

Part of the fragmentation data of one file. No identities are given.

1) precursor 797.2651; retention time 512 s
vs (>50%): [779.2569]
s (20-50%): [199.0771,780.2599,797.2669]
m (5-20%): [427.0907,427.1207,469.1296,503.1535,511.1439,521.1613,529.1508,545.1619,547.1637,563.1698,605.1822,641.2006,659.2137,685.2154,730.1344,731.1396,761.2447,781.2644]
